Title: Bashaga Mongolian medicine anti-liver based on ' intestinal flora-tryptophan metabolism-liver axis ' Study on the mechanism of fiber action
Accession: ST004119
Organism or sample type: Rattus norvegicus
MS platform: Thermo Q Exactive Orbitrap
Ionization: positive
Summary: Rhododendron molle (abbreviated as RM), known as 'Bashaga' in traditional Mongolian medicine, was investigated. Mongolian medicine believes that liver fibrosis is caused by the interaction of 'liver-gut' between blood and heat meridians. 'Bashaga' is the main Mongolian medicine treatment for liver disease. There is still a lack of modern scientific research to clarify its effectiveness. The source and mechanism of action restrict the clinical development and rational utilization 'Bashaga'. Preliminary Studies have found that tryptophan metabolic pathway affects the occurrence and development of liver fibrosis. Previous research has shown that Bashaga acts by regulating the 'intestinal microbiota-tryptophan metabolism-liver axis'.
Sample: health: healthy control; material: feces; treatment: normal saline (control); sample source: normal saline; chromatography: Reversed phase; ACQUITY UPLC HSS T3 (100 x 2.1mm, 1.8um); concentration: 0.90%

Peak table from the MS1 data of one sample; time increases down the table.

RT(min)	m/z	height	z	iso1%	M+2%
8.39	377.320	2.0e5	-	-	-
8.39	407.316	1.4e5	-	-	-
8.39	327.253	1.3e5	-	-	-
8.43	410.312	1.2e6	-	-	-
8.46	158.962	1.9e6	-	-	-
8.46	141.959	1.6e6	-	-	-
8.46	109.522	1.3e6	-	-	-
8.46	351.290	1.3e6	-	-	-
8.46	171.993	1.2e6	-	-	-
8.46	138.996	9.7e5	-	-	-
8.46	361.274	7.3e5	-	-	-
8.46	180.990	6.8e5	-	-	-
8.46	391.321	6.7e5	-	-	-
8.46	110.521	5.6e5	-	-	-
8.46	110.519	5.3e5	-	-	-
8.46	282.911	5.3e5	-	-	-
8.46	130.534	5.2e5	-	-	-
8.46	108.023	4.6e5	-	-	-
8.46	130.522	3.8e5	-	-	-
8.46	395.277	2.5e5	-	-	-
8.46	130.164	2.4e5	-	-	-
8.46	133.033	2.3e5	-	-	-
8.46	224.989	2.2e5	-	-	-
8.46	228.008	1.7e5	-	-	-
8.46	502.359	1.7e5	-	-	-
8.46	111.017	1.6e5	-	-	-
8.46	863.526	1.6e5	-	-	-
8.46	381.315	1.6e5	-	-	-
8.46	116.144	1.5e5	-	-	-
8.46	248.149	1.4e5	-	-	-
8.46	600.468	1.4e5	-	-	-
8.46	426.233	1.3e5	-	-	-
8.50	515.320	1.2e6	1	29	-
8.50	313.274	1.0e6	1	24	-
8.50	366.285	1.0e6	-	-	-
8.50	775.438	5.9e5	1	42	-
8.50	331.285	5.4e5	-	-	-
8.50	457.368	5.0e5	-	-	-
8.50	359.259	4.4e5	-	-	-
8.50	510.365	4.1e5	-	-	-
8.50	123.080	2.1e5	-	-	-
8.50	377.264	2.1e5	-	-	-
8.50	375.253	2.0e5	-	-	-
8.50	151.076	1.5e5	-	-	-
8.54	296.259	1.2e6	-	-	-
8.54	363.290	1.1e6	-	-	-
8.54	351.253	9.9e5	-	-	-
8.54	381.262	8.8e5	-	-	-
8.54	445.368	8.2e5	-	-	-
8.54	267.196	6.7e5	-	-	-
8.54	341.269	6.2e5	-	-	-
8.54	401.269	5.1e5	-	-	-
8.54	499.340	3.8e5	-	-	-
8.54	433.332	3.4e5	-	-	-
8.54	371.241	3.3e5	-	-	-
8.54	400.261	2.7e5	-	-	-
8.54	437.230	2.6e5	-	-	-
8.54	205.123	2.5e5	-	-	-
8.54	191.107	2.4e5	-	-	-
8.54	305.248	2.0e5	-	-	-
8.54	528.317	1.5e5	-	-	-
8.54	162.113	1.3e5	-	-	-
8.57	345.706	2.9e5	-	-	-
8.61	190.050	2.0e6	-	-	-
8.61	121.029	7.1e5	-	-	-
8.61	501.341	3.9e5	-	-	-
8.64	277.180	1.2e6	-	-	-
8.64	344.280	1.1e6	1	36	-
8.64	309.206	6.7e5	-	-	-
8.64	338.269	6.6e5	-	-	-
8.64	212.144	5.6e5	-	-	-
8.64	732.510	5.2e5	-	-	-
8.64	353.162	4.1e5	-	-	-
8.64	301.141	3.4e5	-	-	-
8.64	326.197	2.4e5	-	-	-
8.64	243.003	1.9e5	-	-	-
8.64	156.042	1.7e5	-	-	-
8.64	100.014	1.3e5	-	-	-
8.68	149.133	1.9e6	-	-	-
8.68	396.220	1.7e6	-	-	-
8.68	515.279	1.6e6	-	-	-
8.68	441.373	1.5e6	1	38	-
8.68	163.148	1.4e6	-	-	-
8.68	135.117	1.3e6	-	-	-
8.68	249.185	1.2e6	-	-	-
8.68	118.066	1.1e6	-	-	-
8.68	487.376	1.0e6	-	-	-
8.68	679.476	9.8e5	1	49	-
8.68	263.201	9.6e5	-	-	-
8.68	213.185	8.6e5	-	-	-
8.68	439.247	8.5e5	-	-	-
8.68	191.180	8.4e5	-	-	-
8.68	345.204	7.4e5	-	-	-
8.68	181.159	7.3e5	-	-	-
8.68	199.170	7.3e5	-	-	-
8.68	195.138	6.7e5	-	-	-
8.68	203.180	6.5e5	-	-	-
8.68	209.190	6.2e5	-	-	-
8.68	171.138	5.9e5	-	-	-
8.68	411.363	5.8e5	1	34	-
8.68	205.159	5.7e5	-	-	-
8.68	223.170	5.6e5	-	-	-
8.68	121.102	5.6e5	-	-	-
8.68	217.196	5.4e5	-	-	-
8.68	205.195	5.1e5	-	-	-
8.68	245.226	5.0e5	-	-	-
8.68	689.401	4.1e5	1	51	-
8.68	303.232	3.8e5	-	-	-
8.68	259.206	3.8e5	-	-	-
8.68	677.460	3.7e5	-	-	-
8.68	243.211	3.3e5	-	-	-
8.68	383.328	3.3e5	-	-	-
8.68	245.190	3.3e5	-	-	-
8.68	221.154	3.2e5	-	-	-
8.68	137.133	3.0e5	-	-	-
8.68	215.180	2.9e5	-	-	-
8.68	797.419	2.7e5	-	-	-
8.68	201.235	2.7e5	-	-	-
8.68	487.341	2.5e5	-	-	-
8.68	107.086	2.5e5	-	-	-
8.68	289.217	2.5e5	-	-	-
8.68	418.270	2.3e5	-	-	-
8.68	429.374	2.3e5	-	-	-
8.68	511.341	2.3e5	-	-	-
8.68	630.479	2.3e5	-	-	-
8.68	151.112	2.2e5	-	-	-
8.68	251.201	2.2e5	-	-	-
8.68	319.225	2.2e5	-	-	-
8.68	407.278	2.1e5	-	-	-
8.68	401.342	2.0e5	-	-	-
8.68	446.265	1.9e5	-	-	-
8.68	453.336	1.9e5	-	-	-
8.68	533.294	1.7e5	-	-	-
8.68	475.252	1.7e5	-	-	-
8.68	255.232	1.6e5	-	-	-
8.68	213.983	1.5e5	-	-	-
8.68	711.382	1.4e5	-	-	-
8.72	455.353	1.1e6	-	-	-
8.72	455.314	9.2e5	1	40	-
8.72	688.484	7.2e5	-	-	-
8.72	639.481	5.8e5	-	-	-
8.72	457.332	4.4e5	-	-	-
8.72	503.335	3.9e5	-	-	-
8.72	647.450	3.7e5	-	-	-
8.72	464.347	3.7e5	-	-	-
8.72	437.342	3.3e5	-	-	-
8.72	149.096	3.1e5	-	-	-
8.72	513.356	2.9e5	-	-	-
8.72	645.433	2.8e5	-	-	-
8.72	549.378	2.7e5	-	-	-
8.72	228.233	2.6e5	-	-	-
8.72	517.351	2.3e5	-	-	-
8.72	395.368	2.2e5	-	-	-
8.72	167.107	1.7e5	-	-	-
8.72	529.340	1.6e5	-	-	-
8.72	431.353	1.6e5	-	-	-
8.72	176.953	1.5e5	-	-	-
8.75	413.378	1.3e6	-	-	-
8.75	403.246	1.0e6	2	45	-
8.75	483.345	9.9e5	-	-	-
8.75	285.243	8.7e5	-	-	-
8.75	329.269	5.2e5	-	-	-
8.75	661.464	3.9e5	-	-	-
8.75	415.321	3.7e5	-	-	-
8.75	397.310	3.6e5	-	-	-
8.75	524.372	3.0e5	-	-	-
8.75	383.368	2.2e5	-	-	-
8.75	491.374	1.9e5	-	-	-
8.75	556.443	1.5e5	-	-	-
8.79	644.458	1.3e6	-	-	-
8.79	441.262	8.4e5	1	19	-
8.79	291.232	7.3e5	1	23	-
8.79	453.298	5.5e5	-	-	-
8.79	805.485	3.7e5	1	53	-
8.79	413.306	3.5e5	-	-	-
8.79	447.347	2.9e5	-	-	-
8.79	419.352	2.3e5	-	-	-
8.79	142.991	1.6e5	-	-	-
8.79	110.024	1.5e5	-	-	-
8.82	399.326	1.3e6	1	31	-
8.82	357.300	1.0e6	-	-	-
8.82	339.290	8.1e5	-	-	-
8.82	261.222	7.6e5	-	-	-
8.82	443.316	6.6e5	1	45	-
8.82	617.435	4.8e5	-	-	-
8.82	832.526	3.4e5	-	-	-
8.82	130.164	2.4e5	-	-	-
8.82	537.382	2.1e5	-	-	-
8.82	229.272	1.5e5	-	-	-
8.86	325.238	1.2e6	-	-	-
8.86	293.211	1.2e6	1	20	-
8.86	600.432	1.1e6	-	-	-
8.86	213.185	1.0e6	-	-	-
8.86	227.201	1.0e6	-	-	-
8.86	171.138	9.6e5	-	-	-
8.86	307.227	8.5e5	-	-	-
8.86	153.128	7.8e5	-	-	-
8.86	335.258	7.8e5	-	-	-
8.86	157.123	6.5e5	-	-	-
8.86	139.112	6.4e5	-	-	-
8.86	223.206	4.5e5	-	-	-
8.86	125.097	4.3e5	-	-	-
8.86	517.292	3.9e5	-	-	-
8.86	327.252	3.6e5	-	-	-
8.86	349.295	3.2e5	-	-	-
8.86	425.306	2.5e5	-	-	-
8.90	541.335	1.8e6	1	26	-
8.90	439.247	1.8e6	1	30	35
8.90	191.180	1.0e6	-	-	-
8.90	163.148	1.0e6	-	-	-
8.90	481.293	9.5e5	-	-	-
8.90	199.170	9.3e5	-	-	-
8.90	185.154	8.9e5	-	-	-
8.90	195.175	8.7e5	-	-	-
8.90	396.205	8.3e5	-	-	-
8.90	427.321	8.3e5	-	-	-
8.90	167.143	8.2e5	-	-	-
8.90	181.159	8.1e5	-	-	-
8.90	209.190	7.8e5	-	-	-
8.90	349.235	6.1e5	-	-	-
8.90	121.102	6.1e5	-	-	-
8.90	143.107	5.1e5	-	-	-
8.90	177.128	4.8e5	-	-	-
8.90	372.290	4.8e5	-	-	-
8.90	595.421	4.7e5	-	-	-
8.90	437.222	4.1e5	-	-	-
8.90	374.290	3.7e5	-	-	-
8.90	381.316	3.2e5	-	-	-
8.90	123.117	2.9e5	-	-	-
8.90	397.347	2.5e5	-	-	-
8.90	111.081	2.0e5	-	-	-
8.93	556.406	1.9e6	1	30	-
8.93	245.190	1.9e6	-	-	-
8.93	331.263	1.5e6	-	-	-
8.93	203.143	1.5e6	-	-	-
8.93	189.164	1.4e6	-	-	-
8.93	313.253	1.4e6	1	16	-
8.93	497.361	1.4e6	1	40	-
8.93	203.180	1.3e6	-	-	-
8.93	219.175	1.3e6	-	-	-
8.93	675.541	1.2e6	-	-	-
8.93	175.148	1.0e6	-	-	-
8.93	231.175	9.9e5	-	-	-
8.93	259.206	9.5e5	-	-	-
8.93	327.268	7.9e5	-	-	-
8.93	468.384	7.9e5	-	-	-
8.93	217.195	7.9e5	-	-	-
8.93	349.274	7.4e5	-	-	-
8.93	133.102	7.0e5	-	-	-
8.93	531.367	7.0e5	-	-	-
8.93	173.133	6.3e5	-	-	-
8.93	215.180	6.2e5	-	-	-
8.93	233.190	6.2e5	-	-	-
8.93	498.323	5.9e5	-	-	-
8.93	193.159	5.9e5	-	-	-
8.93	205.159	5.8e5	-	-	-
8.93	159.117	5.2e5	-	-	-
8.93	161.133	5.2e5	-	-	-
8.93	573.910	5.1e5	-	-	-
8.93	147.117	4.9e5	-	-	-
8.93	437.342	4.8e5	-	-	-
8.93	145.101	4.5e5	-	-	-
8.93	109.102	4.2e5	-	-	-
8.93	515.372	4.0e5	-	-	-
8.93	119.086	3.9e5	-	-	-
8.93	503.335	3.7e5	-	-	-
8.93	647.450	3.6e5	-	-	-
8.93	586.418	3.5e5	-	-	-
8.93	217.159	3.5e5	-	-	-
8.93	191.143	3.2e5	-	-	-
8.93	433.293	3.1e5	-	-	-
8.93	187.149	2.8e5	-	-	-
8.93	435.445	2.6e5	-	-	-
8.93	271.206	2.4e5	-	-	-
8.93	311.186	2.3e5	-	-	-
8.93	131.086	1.8e5	-	-	-
8.93	461.790	1.4e5	-	-	-
8.97	551.396	1.5e6	2	68	-
8.97	457.293	1.3e6	-	-	-
8.97	357.279	1.2e6	-	-	-
8.97	385.310	9.7e5	-	-	-
8.97	374.225	8.8e5	-	-	-
8.97	465.299	7.6e5	-	-	-
8.97	629.476	7.2e5	1	41	-
8.97	693.492	6.7e5	-	-	-
8.97	833.480	5.5e5	-	-	-
8.97	457.330	4.9e5	-	-	-
8.97	201.164	4.7e5	-	-	-
8.97	501.357	4.7e5	-	-	-
8.97	339.269	4.5e5	-	-	-
8.97	677.461	3.9e5	-	-	-
8.97	499.377	3.2e5	-	-	-
8.97	495.345	3.2e5	-	-	-
8.97	445.278	2.7e5	-	-	-
8.97	659.450	2.7e5	-	-	-
8.97	515.336	2.4e5	-	-	-
8.97	491.335	2.3e5	-	-	-
8.97	485.325	2.2e5	-	-	-
8.97	559.362	2.1e5	-	-	-
8.97	675.444	2.1e5	-	-	-
8.97	629.439	2.1e5	-	-	-
8.97	229.195	2.0e5	-	-	-
8.97	558.385	1.9e5	-	-	-
8.97	643.491	1.8e5	-	-	-
8.97	407.295	1.6e5	-	-	-
8.97	769.424	1.6e5	-	-	-
8.97	514.323	1.6e5	-	-	-
8.97	226.108	1.5e5	-	-	-
9.00	529.383	1.8e6	2	54	-
9.00	347.295	1.4e6	1	20	-
9.00	437.304	5.9e5	-	-	-
9.00	524.351	5.6e5	-	-	-
9.00	405.300	4.4e5	-	-	-
9.00	417.300	4.4e5	-	-	-
9.00	465.334	2.2e5	-	-	-
9.00	200.221	1.4e5	-	-	-
9.00	465.166	1.3e5	-	-	-
9.04	593.332	7.6e5	-	-	-
9.04	592.326	7.0e5	-	-	-
9.04	509.847	6.6e5	-	-	-
9.04	391.285	2.1e5	-	-	-
9.04	324.202	1.7e5	-	-	-
9.08	389.269	1.8e6	-	-	-
9.08	607.455	1.7e6	-	-	-
9.08	487.834	1.5e6	2	53	-
9.08	585.473	8.3e5	-	-	-
9.08	473.310	7.5e5	-	-	-
9.08	263.158	7.4e5	-	-	-
9.08	747.443	6.1e5	1	50	-
9.08	295.263	5.9e5	-	-	-
9.08	529.335	4.3e5	-	-	-
9.08	412.257	3.5e5	-	-	-
9.08	863.527	3.0e5	-	-	-
9.08	327.290	3.0e5	-	-	-
9.08	587.384	2.0e5	-	-	-
9.08	373.274	1.9e5	-	-	-
9.08	101.509	1.7e5	-	-	-
9.08	827.466	1.7e5	-	-	-
9.08	438.345	1.7e5	-	-	-
9.08	612.323	1.4e5	-	-	-
9.11	293.248	1.5e6	-	-	-
9.11	310.274	1.2e6	-	-	-
9.11	499.324	9.0e5	-	-	-
9.11	200.228	7.2e5	-	-	-
9.11	112.520	7.0e5	-	-	-
9.11	476.843	6.8e5	-	-	-
9.11	429.374	2.8e5	-	-	-
9.11	336.238	1.7e5	-	-	-
9.11	122.548	1.4e5	-	-	-
9.11	422.275	1.3e5	-	-	-
9.11	113.519	1.3e5	-	-	-
9.15	457.368	1.7e6	1	40	-
9.15	465.821	1.6e6	2	41	-
9.15	675.541	1.3e6	-	-	-
9.15	454.830	9.7e5	-	-	-
9.15	908.652	9.0e5	-	-	-
9.15	359.202	3.8e5	2	45	-
9.18	443.808	2.0e6	2	45	-
9.18	307.227	1.7e6	-	-	-
9.18	325.238	1.7e6	-	-	-
9.18	432.817	1.2e6	2	44	-
9.18	277.216	1.1e6	1	19	-
9.18	429.283	1.0e6	-	-	-
9.18	110.522	9.2e5	-	-	-
9.18	342.264	5.4e5	-	-	-
9.18	424.304	4.5e5	-	-	-
9.18	717.396	4.4e5	-	-	-
9.18	414.382	4.2e5	-	-	-
9.18	473.327	3.8e5	-	-	-
9.18	596.436	2.8e5	-	-	-
9.18	130.154	2.6e5	-	-	-
9.18	355.263	1.9e5	-	-	-
9.18	160.984	1.7e5	-	-	-
9.18	130.166	1.6e5	-	-	-
9.18	739.378	1.6e5	-	-	-
9.18	116.107	1.5e5	-	-	-
9.18	158.962	1.5e5	-	-	-
9.22	245.226	1.9e6	-	-	-
9.22	309.243	1.5e6	1	21	-
9.22	394.204	1.1e6	-	-	-
9.22	411.326	1.1e6	-	-	-
9.22	421.794	1.1e6	2	40	-
9.22	321.240	1.0e6	-	-	-
9.22	359.295	1.0e6	-	-	-
9.22	439.357	8.9e5	-	-	-
9.22	432.267	8.0e5	1	29	-
9.22	410.804	5.9e5	-	-	-
9.22	825.554	5.7e5	-	-	-
9.22	412.330	5.1e5	-	-	-
9.22	419.315	5.1e5	2	37	-
9.22	179.143	3.1e5	-	-	-
9.22	413.281	2.5e5	-	-	-
9.22	151.112	2.1e5	-	-	-
9.22	519.405	1.7e5	-	-	-
9.26	380.301	1.9e6	1	21	-
9.26	385.256	8.7e5	-	-	-
9.26	311.258	3.2e5	-	-	-
9.26	341.305	2.2e5	-	-	-
9.29	466.330	1.4e6	-	-	-
9.29	781.529	9.5e5	1	43	-
